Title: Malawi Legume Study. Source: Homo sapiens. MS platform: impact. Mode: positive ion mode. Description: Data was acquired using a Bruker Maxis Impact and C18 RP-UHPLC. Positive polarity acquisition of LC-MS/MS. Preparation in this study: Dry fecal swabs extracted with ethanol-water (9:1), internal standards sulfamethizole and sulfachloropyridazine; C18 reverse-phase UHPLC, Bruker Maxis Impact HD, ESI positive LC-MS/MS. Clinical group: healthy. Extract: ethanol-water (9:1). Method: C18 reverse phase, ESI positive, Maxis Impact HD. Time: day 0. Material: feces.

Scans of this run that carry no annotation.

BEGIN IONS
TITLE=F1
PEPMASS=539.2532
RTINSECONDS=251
83.0869 3
151.0786 3
201.0840 2
239.1834 3
339.1961 3
362.0413 3
406.1378 3
415.2707 3
427.1396 2
466.1900 4
468.6912 3
469.9694 3
484.2146 3
495.8730 2
502.2290 59
503.2334 18
504.2337 4
505.7417 3
511.2516 3
520.2424 100
521.2438 20
522.2463 11
523.2392 6
524.2297 2
529.2347 4
529.7481 4
531.6514 3
539.2528 98
END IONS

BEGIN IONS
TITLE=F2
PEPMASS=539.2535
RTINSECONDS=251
117.9944 3
202.1299 3
203.1815 3
204.9865 5
205.9776 3
222.9850 3
223.9997 3
357.2163 3
365.2872 3
395.2375 3
402.2317 3
432.3052 3
438.2645 4
467.1873 3
500.2310 3
502.1867 5
502.2307 59
503.2367 13
504.2458 3
513.2097 3
516.3802 3
520.2401 70
520.5261 3
521.2395 18
522.2357 8
529.7204 3
536.9372 3
539.2547 100
END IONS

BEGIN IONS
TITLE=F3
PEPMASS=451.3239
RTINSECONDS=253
76.0405 6
121.0986 9
131.0883 9
139.1293 7
147.1194 6
157.0994 7
158.0795 9
158.1083 6
186.1501 6
188.1467 6
199.1422 6
201.1635 11
211.1462 10
213.1658 7
226.1512 7
229.1600 13
257.2103 6
279.2115 7
321.2599 20
339.2734 19
345.9583 5
357.2773 9
359.2535 8
414.2994 100
415.3059 30
416.3096 6
432.3153 7
443.8241 6
END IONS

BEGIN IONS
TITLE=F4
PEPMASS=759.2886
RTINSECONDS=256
137.0239 7
160.9483 7
172.9409 7
196.1456 9
207.0907 8
227.1165 10
238.1070 10
276.1167 7
297.1198 74
298.1281 23
299.1424 37
475.1828 9
480.6776 7
481.2901 8
505.2338 7
561.7206 8
572.1647 10
583.2551 100
584.2570 40
585.2697 8
596.8264 8
626.2546 8
652.2507 9
669.0098 8
673.0308 9
682.2870 7
741.2864 9
759.2819 52
END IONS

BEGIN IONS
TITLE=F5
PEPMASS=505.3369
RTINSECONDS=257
120.0813 5
126.0216 6
149.1246 6
161.9958 7
185.1389 7
215.0284 6
223.1111 6
243.0878 5
248.9566 7
252.9167 6
271.0914 6
290.0857 6
320.0754 5
321.2585 6
322.3717 5
329.1071 5
334.0870 6
335.1952 5
378.2129 5
414.2928 5
414.9322 10
423.6851 5
429.5251 8
447.3441 6
452.2957 7
481.2520 5
493.1325 5
505.3345 100
END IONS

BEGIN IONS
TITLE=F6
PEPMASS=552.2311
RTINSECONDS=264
81.0718 11
140.9977 10
159.0739 11
161.9893 11
167.9423 10
172.9420 11
251.0954 14
325.8017 10
369.0485 11
383.7343 12
395.2366 12
396.2349 11
396.2697 11
413.2417 57
414.2399 30
414.2996 11
419.8181 11
431.2410 11
435.3381 11
443.9421 10
484.9606 11
493.1930 13
508.7962 10
510.7328 11
511.2015 15
512.2719 11
529.2154 100
530.2127 35
END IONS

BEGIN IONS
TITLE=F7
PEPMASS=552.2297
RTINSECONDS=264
124.0794 9
142.9396 13
164.1537 10
183.0360 9
209.9667 10
251.1020 12
269.9642 11
295.1372 12
395.2322 24
395.3261 9
397.1089 15
404.8012 10
413.2333 49
414.2396 13
431.2520 21
433.0642 11
433.2530 12
454.5513 11
463.5507 10
493.1942 51
511.2089 36
511.3576 12
512.2020 11
513.8943 10
529.2144 100
530.2216 33
539.1156 12
547.2269 9
END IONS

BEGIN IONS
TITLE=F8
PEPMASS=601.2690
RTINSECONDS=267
129.0762 7
177.0582 6
211.1293 6
253.2055 6
299.1388 100
300.1461 26
301.1336 8
303.1305 13
311.1318 6
318.1163 7
344.1843 8
364.8524 8
367.1084 8
370.3235 6
379.9744 7
381.0097 6
384.3450 7
431.2704 7
477.2259 13
477.7768 7
479.1676 8
502.2211 7
525.1185 7
531.2329 6
537.6201 9
551.0026 11
553.0189 9
559.7077 7
END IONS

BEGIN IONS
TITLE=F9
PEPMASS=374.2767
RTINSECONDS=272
105.0698 3
107.0855 3
119.0848 5
145.1001 6
157.1006 7
159.1167 6
171.1143 5
173.1315 3
183.1169 4
185.1325 6
187.1479 4
199.1496 4
209.1328 3
213.1621 8
227.1793 5
239.1794 14
240.1825 4
245.1540 10
247.1663 6
254.2023 6
255.2076 4
261.1854 3
273.1853 4
337.2551 7
355.2630 100
356.2675 27
357.2663 3
374.2766 13
END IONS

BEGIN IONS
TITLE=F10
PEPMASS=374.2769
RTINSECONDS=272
131.0853 3
133.1021 3
135.1159 2
145.1000 6
147.1164 3
159.1169 5
173.1305 2
183.1154 2
185.1317 3
187.1457 2
199.1467 6
211.1489 2
213.1632 7
227.1432 3
227.1797 4
239.1791 7
240.1822 2
245.1530 6
247.1698 3
254.2021 6
255.2073 2
273.1859 3
319.2429 2
337.2527 6
355.2629 100
356.2665 26
357.2693 3
374.2766 9
END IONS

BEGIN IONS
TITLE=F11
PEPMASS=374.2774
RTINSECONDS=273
119.0852 3
133.1001 2
145.1014 4
157.1023 2
159.1167 6
161.1333 3
171.1166 3
173.1318 2
185.1317 4
199.1479 5
209.1319 2
213.1636 5
227.1431 2
227.1814 3
239.1798 7
245.1528 8
246.1569 2
247.1690 3
254.2027 5
255.2081 2
259.1691 2
273.1858 3
319.2394 2
337.2525 6
355.2631 100
356.2665 25
357.2699 2
374.2742 8
END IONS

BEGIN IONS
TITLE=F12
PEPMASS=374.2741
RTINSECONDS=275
83.0870 3
119.0846 4
127.0755 3
145.0993 4
147.1183 8
157.1052 4
159.1188 3
172.1242 4
185.1292 5
199.1483 6
209.1355 5
213.1610 7
214.1675 4
227.1402 5
227.1790 6
229.1595 3
239.1782 14
240.1814 3
245.1532 8
254.2021 9
255.2120 3
274.1820 5
337.2556 4
338.2542 4
355.2627 100
356.2668 32
357.2684 4
374.2731 7
END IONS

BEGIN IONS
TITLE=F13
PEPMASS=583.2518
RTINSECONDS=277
177.0555 11
186.0890 7
201.0956 10
209.1120 11
210.1173 10
213.1159 9
225.1407 9
238.1108 8
252.1141 6
269.1275 12
279.1100 10
287.1632 8
295.1027 7
297.1217 64
298.1255 17
327.0342 6
342.9185 7
387.2035 10
407.9001 8
420.2156 7
428.9949 7
459.8237 8
473.0471 8
493.1718 7
523.2413 8
525.5522 8
565.2357 11
583.2539 100
END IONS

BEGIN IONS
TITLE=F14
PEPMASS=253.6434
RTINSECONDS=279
82.0716 47
85.0649 32
107.0837 35
114.9513 46
149.1300 39
150.0099 60
161.1267 40
168.0168 44
175.1483 30
177.0104 35
181.0572 49
181.9697 40
182.1075 53
183.0782 53
184.1222 33
195.1335 44
201.1637 44
208.1097 56
213.9221 53
233.1321 95
236.1353 35
245.1324 100
250.0854 37
END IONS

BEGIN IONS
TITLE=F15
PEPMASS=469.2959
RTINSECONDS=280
133.1010 4
158.0854 4
161.1340 5
163.1089 6
171.1133 4
175.1490 6
177.1269 4
201.1643 9
215.1822 5
216.1839 4
321.2567 10
339.2710 11
408.2573 5
414.2993 100
415.3012 33
416.3051 4
426.2694 10
432.3085 9
433.2854 4
433.3058 4
442.2853 9
442.7762 4
444.2789 8
451.2836 9
452.2421 10
453.2464 4
454.2953 10
462.2881 6
END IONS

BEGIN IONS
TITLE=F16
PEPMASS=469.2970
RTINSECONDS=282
158.0811 7
163.1472 7
175.1385 8
177.1611 6
189.1303 4
189.1586 6
201.1849 5
246.8547 4
264.1557 5
293.1347 7
339.2732 12
340.2751 6
374.1751 5
385.1181 6
404.9109 6
414.2493 7
414.3022 100
415.3013 24
416.3038 10
426.2690 6
432.3139 15
434.3150 5
444.2704 8
445.2834 9
451.2737 5
452.2455 14
453.2575 7
454.2963 8
END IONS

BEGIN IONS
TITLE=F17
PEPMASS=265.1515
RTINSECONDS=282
79.0554 28
81.0708 31
83.0846 33
107.0859 48
113.9844 30
131.9988 35
135.1158 25
150.0089 91
168.0241 56
189.1678 35
191.0368 23
191.0921 25
215.1748 24
216.8309 25
217.1213 66
245.1381 90
253.8776 35
254.1509 100
263.1493 75
263.1971 23
END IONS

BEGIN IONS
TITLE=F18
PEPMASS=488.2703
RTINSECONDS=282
84.0234 9
140.0616 13
235.0722 13
242.9595 15
252.1152 11
299.1403 17
301.1494 12
320.0890 10
353.0983 11
375.1025 10
395.2289 10
426.2716 19
437.7426 12
442.2722 22
443.0193 9
444.2754 12
452.2533 29
461.2567 10
462.2872 18
463.2910 10
463.4393 11
466.6981 13
469.2531 9
470.2556 18
470.3085 12
471.2626 13
479.1791 10
488.2670 100
END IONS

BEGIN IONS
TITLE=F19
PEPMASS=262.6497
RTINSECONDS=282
79.0575 100
95.0867 73
133.1066 70
142.0129 73
143.0861 52
152.0112 52
175.1484 61
186.1383 48
189.1665 52
199.0581 52
201.1638 100
202.1673 67
207.0800 85
208.1208 55
215.1960 76
221.9568 79
225.8542 55
228.1272 91
235.0552 70
252.1240 55
253.0660 67
256.1416 85
258.9155 70
END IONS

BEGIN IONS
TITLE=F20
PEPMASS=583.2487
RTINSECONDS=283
163.0049 4
190.0909 3
199.0985 3
209.1056 3
228.1235 3
266.1046 3
269.1321 6
274.1337 3
284.1231 4
285.1177 6
297.1225 62
298.1264 20
299.1420 7
371.1506 3
391.1615 3
434.2501 3
435.1756 3
449.1946 3
451.2183 4
451.2770 3
465.2000 3
465.2426 3
466.2335 3
500.7938 3
506.2775 4
538.0973 4
580.3219 3
583.2549 100
END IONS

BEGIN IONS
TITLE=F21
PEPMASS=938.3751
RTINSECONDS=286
213.1048 6
244.1299 6
257.1279 10
271.1419 6
297.1385 7
299.1395 100
300.1425 28
310.8917 6
412.1595 8
414.2950 7
415.1938 6
452.2476 6
457.1571 6
475.1714 76
476.1784 6
477.1610 7
484.9488 10
514.2584 6
523.2396 6
580.4456 7
582.2448 7
677.9037 8
744.9423 6
752.9310 8
760.2640 6
761.3032 13
935.3160 8
936.3590 9
END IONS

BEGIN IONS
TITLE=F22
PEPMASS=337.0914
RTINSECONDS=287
83.0871 48
111.0702 34
131.9708 39
135.1187 40
174.0889 45
191.0413 30
202.9887 36
206.9606 43
215.9961 27
216.9264 24
244.0422 24
245.0416 30
246.1490 42
263.1979 33
266.1198 36
269.9277 27
274.9402 33
298.9826 46
306.1041 30
315.1162 39
320.0226 31
321.3203 39
322.1387 36
324.1505 31
331.2216 100
335.2252 34
END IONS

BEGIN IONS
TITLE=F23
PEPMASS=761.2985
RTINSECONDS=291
162.9085 9
180.0959 13
198.1107 8
225.1007 16
255.1142 8
255.1483 11
260.0715 7
286.1161 8
297.1179 37
299.1390 100
300.1455 18
301.1530 17
390.1756 8
415.0969 8
422.9940 9
475.0791 10
475.1346 16
475.1766 73
476.1839 25
524.7776 10
540.1786 9
589.2463 10
605.5808 8
656.7581 8
711.3620 9
715.9241 8
759.2998 14
761.3033 9
END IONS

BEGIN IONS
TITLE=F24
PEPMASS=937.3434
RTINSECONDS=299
187.1310 8
238.1272 8
297.1245 16
299.1383 100
300.1372 11
316.1133 9
321.9383 7
323.2231 9
340.0099 8
369.0957 10
427.1512 8
475.1760 58
476.1762 27
478.2877 11
583.2519 18
627.0359 10
659.1469 9
670.8980 8
673.1733 9
689.9686 10
761.2800 11
761.3312 17
762.3236 19
771.9959 8
779.9946 10
900.4482 7
935.3146 9
937.3443 31
END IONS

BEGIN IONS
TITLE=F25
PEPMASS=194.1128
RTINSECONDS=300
98.9868 68
109.0679 100
113.0623 84
135.0388 68
162.0964 52
169.9898 74
188.9552 68
END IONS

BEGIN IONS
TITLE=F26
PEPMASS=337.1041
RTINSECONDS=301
99.9864 8
114.9463 7
152.9529 7
170.9846 10
177.0171 8
207.0884 7
210.9022 5
224.9968 5
240.0221 13
240.9535 10
246.0076 8
249.1229 6
252.9971 9
259.0131 5
267.9210 7
291.0022 6
301.8116 8
308.1812 9
331.2147 6
335.1044 7
335.1875 10
337.1017 100
END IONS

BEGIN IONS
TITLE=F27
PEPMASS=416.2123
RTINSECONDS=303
83.0483 5
85.0261 5
91.0527 3
119.0410 4
119.0852 100
120.0894 19
133.0656 5
135.0799 16
147.0639 4
158.0776 4
190.9482 3
201.1642 4
216.0636 3
221.0208 3
240.9205 3
269.9441 5
276.9843 6
281.1266 5
292.0421 6
299.1399 5
310.0776 4
351.0071 3
354.1989 4
356.8991 3
371.9996 3
379.3075 3
387.6693 3
391.8478 5
END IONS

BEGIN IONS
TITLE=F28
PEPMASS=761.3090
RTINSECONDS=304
196.1128 2
211.1216 2
212.1292 3
225.1065 3
240.1205 1
241.1308 3
255.1482 2
257.1280 2
270.1364 1
271.1418 1
286.1352 2
287.1344 1
299.1393 100
300.1426 13
301.1501 3
413.1706 1
437.1867 1
447.1132 1
457.1512 1
475.0441 1
475.0869 2
475.1697 65
476.1742 17
477.1747 4
583.2570 2
585.2530 2
759.2863 3
761.3045 7
END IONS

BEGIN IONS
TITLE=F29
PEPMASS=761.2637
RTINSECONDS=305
211.1206 2
212.1049 1
225.0995 3
239.1195 5
240.1268 3
241.1338 9
242.1412 2
253.1266 2
254.1180 2
257.1283 2
269.1281 2
271.1427 7
272.1468 3
297.1182 3
299.1383 100
299.1866 1
300.1389 15
301.1548 2
463.1716 3
475.0835 4
475.1713 66
475.2665 1
476.1709 14
477.1721 5
583.2543 1
585.2565 3
640.2657 2
693.5790 1
END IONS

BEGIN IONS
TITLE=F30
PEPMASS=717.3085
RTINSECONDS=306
211.1277 4
225.0850 5
290.1310 3
299.1381 100
299.8477 3
300.1423 22
312.9275 4
355.0104 4
373.8300 4
431.1795 35
432.1576 3
432.1956 6
485.1729 4
534.9970 3
566.7050 3
572.7416 4
575.0996 3
585.2675 14
586.2662 4
609.5212 4
617.3458 4
622.2139 4
654.9567 4
656.7133 4
666.5272 3
673.0145 5
682.1556 4
717.2979 3
END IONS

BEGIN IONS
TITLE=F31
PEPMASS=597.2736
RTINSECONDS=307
208.0572 13
210.1155 6
237.0996 10
246.9641 6
253.1387 7
295.7054 6
297.1235 31
299.1345 7
311.1382 18
333.3360 8
344.1797 9
375.8821 8
393.1306 6
399.2242 6
412.1732 6
423.0982 7
445.0135 7
454.8138 8
464.2035 6
475.3006 10
475.5211 8
507.7126 6
527.5179 8
548.8187 7
554.5791 8
555.1515 6
567.1600 7
597.2690 100
END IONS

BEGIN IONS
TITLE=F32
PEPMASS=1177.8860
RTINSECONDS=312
175.1481 1
189.1642 1
195.1375 2
201.1616 1
215.1794 2
243.2096 1
247.1700 1
275.1998 2
321.2579 1
339.2666 2
357.2787 100
358.2820 24
359.2856 3
375.2896 10
376.2928 3
393.2994 1
749.5709 2
767.5803 1
785.5930 36
786.5977 16
787.6012 5
788.6066 1
END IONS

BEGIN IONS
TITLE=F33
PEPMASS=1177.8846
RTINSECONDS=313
135.1138 2
149.1340 2
161.1328 2
175.1479 3
189.1637 2
201.1626 3
247.1681 3
262.1939 1
275.1986 4
289.2163 1
339.2680 5
357.2792 100
358.2811 24
359.2850 4
375.2842 12
376.2985 3
393.2987 5
536.8475 1
607.2542 2
749.5814 3
767.5833 4
783.2866 3
784.2742 2
785.5084 3
785.5981 36
786.5314 1
786.5992 19
787.5847 5
END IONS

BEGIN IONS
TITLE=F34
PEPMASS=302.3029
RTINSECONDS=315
102.0813 6
106.0877 16
133.0524 9
154.9298 6
193.1947 6
205.9127 14
206.9806 8
232.9341 5
234.1254 6
251.1139 6
263.0340 7
278.9685 6
280.0048 6
284.2903 10
284.9767 6
285.1262 7
302.3042 100
END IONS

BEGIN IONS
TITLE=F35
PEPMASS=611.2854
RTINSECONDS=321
88.0372 8
117.0632 10
165.0793 9
197.0128 8
201.0450 7
213.0954 9
225.9348 8
237.9648 10
251.1021 8
252.1312 7
265.9760 7
285.1235 8
288.9251 10
291.0558 9
297.1234 14
324.1359 8
325.1630 10
350.0870 12
416.3153 10
500.6053 8
523.2451 8
526.2733 8
526.5046 10
528.5417 10
563.0126 9
572.2684 10
598.9377 9
611.2825 100
END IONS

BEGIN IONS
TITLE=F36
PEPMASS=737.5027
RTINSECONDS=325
117.0901 5
136.9182 3
165.0179 3
184.0715 3
245.0324 3
252.8465 6
296.1116 3
363.9038 3
471.3257 3
480.1496 3
515.6962 3
534.3136 3
548.2949 3
555.4627 3
582.3472 3
584.1024 3
610.9522 3
612.9489 3
626.3681 3
631.5580 3
671.0067 3
681.1197 3
688.1063 3
692.6760 3
694.0256 3
726.0945 3
732.0024 3
737.5021 100
END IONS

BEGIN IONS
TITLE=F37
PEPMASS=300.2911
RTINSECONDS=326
81.0712 8
106.0877 5
110.0956 6
117.9937 5
148.9004 8
149.0192 5
154.1254 6
155.0676 8
158.1529 8
169.1569 7
175.9079 8
190.8964 6
203.1052 5
216.8708 10
237.9297 10
252.2706 14
253.2124 6
259.9570 8
264.2698 9
265.1759 6
266.2503 5
268.9910 6
269.0170 6
280.2238 9
282.1855 5
282.2473 7
282.2800 100
283.2831 18
END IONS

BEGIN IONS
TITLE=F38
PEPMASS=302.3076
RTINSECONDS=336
81.0683 13
83.0836 10
95.0864 10
114.9160 9
131.0870 8
167.9374 8
175.0223 10
187.9089 9
213.2126 7
226.0697 11
227.1039 9
231.1442 9
246.9957 9
253.2777 11
256.1170 9
259.9081 10
262.2616 11
266.0709 8
266.2835 11
269.0991 9
282.2798 100
283.2816 27
284.2988 26
285.2961 9
288.9292 12
299.0053 12
300.3134 8
302.3050 51
END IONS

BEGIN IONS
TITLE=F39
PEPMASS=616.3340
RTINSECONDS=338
188.0909 51
212.9191 59
245.9372 100
246.9220 55
267.9420 55
274.9356 48
285.9481 83
286.0643 37
286.9880 37
287.9451 85
290.9219 35
291.9484 41
313.2711 92
314.2776 59
329.9498 40
331.9542 37
351.9621 38
393.9709 46
413.9738 39
415.1068 37
514.3032 40
532.3286 38
533.3121 44
540.0075 52
555.0825 42
558.0190 51
580.3334 38
598.3229 71
END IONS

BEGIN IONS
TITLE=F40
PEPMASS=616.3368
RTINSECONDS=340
170.0779 35
243.9430 44
245.9363 48
254.9228 33
269.9391 43
285.9502 26
287.9450 26
290.9283 26
291.0113 28
291.9426 34
292.9231 26
311.9481 26
313.2751 100
331.9525 81
351.9624 28
393.9669 96
413.9750 28
455.9945 35
475.9754 29
477.9836 30
514.2923 43
520.8629 26
532.2913 60
533.3128 28
540.0052 48
558.0146 52
600.9968 28
616.3430 74
END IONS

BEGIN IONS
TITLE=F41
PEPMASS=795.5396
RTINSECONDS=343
184.0664 4
196.8654 3
207.9892 3
250.1852 3
338.9288 5
339.1851 5
346.1197 5
356.2137 3
357.1113 3
425.1686 3
438.0123 4
446.9720 5
469.9944 6
476.6587 4
520.4948 3
533.5294 4
538.5142 6
539.5187 3
587.0712 6
600.2719 3
657.2615 5
669.8643 4
686.0170 3
740.1005 5
761.5054 6
761.6298 4
764.3354 4
795.5461 100
END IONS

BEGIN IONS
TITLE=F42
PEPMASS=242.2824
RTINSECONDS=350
85.1024 9
109.0998 5
117.0660 8
160.9746 10
189.0432 6
195.0261 8
201.1326 6
202.8734 5
216.0193 7
218.1221 6
238.0475 9
242.2860 100
END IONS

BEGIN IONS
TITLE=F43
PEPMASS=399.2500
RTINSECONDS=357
83.0793 7
98.9827 7
101.0954 39
102.0921 6
119.1023 6
142.9520 9
152.9853 8
199.0730 66
200.0683 9
207.0972 6
247.2420 7
247.9279 6
273.1201 7
283.0292 6
299.1317 22
299.1636 100
300.1652 28
321.0581 7
343.1932 9
343.2215 7
356.0659 7
356.2214 7
356.9919 7
360.9722 7
367.9916 9
381.3022 6
397.2894 9
399.2476 51
END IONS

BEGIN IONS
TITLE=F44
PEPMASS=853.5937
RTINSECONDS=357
104.1134 3
138.0562 4
146.0242 3
211.0533 5
245.9363 4
246.9161 4
367.2448 3
372.2113 6
432.0795 4
457.0153 4
577.2432 3
601.4101 4
622.0274 5
659.0859 5
674.9609 5
677.6288 4
692.3178 3
707.0013 3
708.3840 4
728.6159 4
735.4394 3
744.8604 4
747.0150 6
760.0143 4
763.5375 4
804.7045 4
836.6033 6
853.5905 100
END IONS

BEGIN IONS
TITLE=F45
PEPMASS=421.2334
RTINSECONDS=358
85.0266 3
88.0711 3
105.1096 5
110.0666 4
122.0392 4
146.9696 3
164.9923 3
203.0484 4
221.0547 7
238.2301 2
259.7526 4
286.1388 3
301.9991 3
313.2065 4
321.1433 13
328.0620 3
331.9428 4
340.8712 3
345.0978 4
353.0369 4
358.0875 3
370.0136 2
373.0146 4
383.1006 3
407.7475 3
419.1853 16
419.2372 3
421.2300 100
END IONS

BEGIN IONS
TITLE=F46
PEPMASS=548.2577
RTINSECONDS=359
94.0739 4
106.0489 5
120.0814 20
153.1286 25
154.1310 10
173.0969 4
186.0388 4
208.0012 5
214.0269 4
229.1475 5
232.0422 25
234.0502 5
249.0688 80
250.0674 14
260.2484 4
272.2000 31
273.2046 13
300.1948 100
301.1965 31
321.3099 4
397.7451 4
461.2596 5
476.8517 4
515.5423 5
516.3216 4
530.2434 4
546.2674 6
548.2556 13
END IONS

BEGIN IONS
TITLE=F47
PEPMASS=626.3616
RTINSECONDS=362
140.0739 7
154.0827 6
186.9605 10
194.9685 6
199.0368 8
212.9206 8
239.2449 7
243.9427 15
270.9363 11
282.9974 7
287.9490 7
288.9862 8
308.9630 6
331.9561 6
339.2911 14
351.9607 12
376.4341 6
396.9588 7
413.9725 7
541.0283 7
545.9641 7
559.0142 8
573.3381 8
592.5650 6
612.5223 6
623.0279 100
624.0257 23
626.3621 8
END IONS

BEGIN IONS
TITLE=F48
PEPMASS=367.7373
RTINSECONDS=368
99.1100 9
162.9450 8
164.9444 11
172.9491 10
178.0494 8
184.0807 8
212.9989 10
222.2422 9
224.1107 9
239.1339 12
240.1060 10
257.1402 34
268.1501 11
274.3093 9
275.1509 100
276.1588 25
276.2665 9
276.8755 11
277.1149 11
277.1561 53
285.8548 11
286.1549 16
293.1568 23
297.1699 23
303.1471 9
304.9078 8
321.1573 12
331.2119 13
END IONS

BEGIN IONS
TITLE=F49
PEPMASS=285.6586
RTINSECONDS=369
85.0934 34
90.9796 31
104.1073 100
115.9936 56
130.9976 46
133.1035 33
139.1828 52
161.0464 51
166.0629 34
180.9438 54
184.0772 71
208.1650 61
216.9791 30
226.0116 31
226.9420 30
228.9771 79
238.2488 33
241.0975 38
265.0592 48
266.2865 38
266.8090 36
266.8592 66
275.1526 30
276.0880 31
276.7918 48
276.8163 34
277.1606 48
282.0254 39
END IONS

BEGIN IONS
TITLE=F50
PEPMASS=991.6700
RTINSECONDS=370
86.0935 7
104.1065 45
154.9926 9
165.1255 10
184.0737 65
185.0806 7
296.9844 7
297.0989 12
344.9023 9
369.7380 8
370.2112 9
469.1321 8
496.3361 100
497.3452 41
499.3539 9
510.3719 8
518.3136 24
519.3126 10
526.8073 11
621.8047 7
622.2846 10
627.6515 8
731.8879 8
755.4772 11
763.4540 9
775.9944 9
969.6699 7
991.6642 65
END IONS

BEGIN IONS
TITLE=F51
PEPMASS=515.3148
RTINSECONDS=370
86.0971 14
104.1069 89
123.1152 13
129.0949 5
146.9823 25
184.0757 14
266.2546 7
313.2771 35
314.2857 7
327.1908 6
341.3046 10
342.0573 6
364.9742 6
415.2188 7
416.1026 5
427.7418 6
428.6511 5
449.1971 7
457.0358 7
459.0589 8
459.1653 7
459.2461 95
460.2460 36
475.2160 6
478.3277 7
483.7472 5
485.1992 5
515.3154 100
END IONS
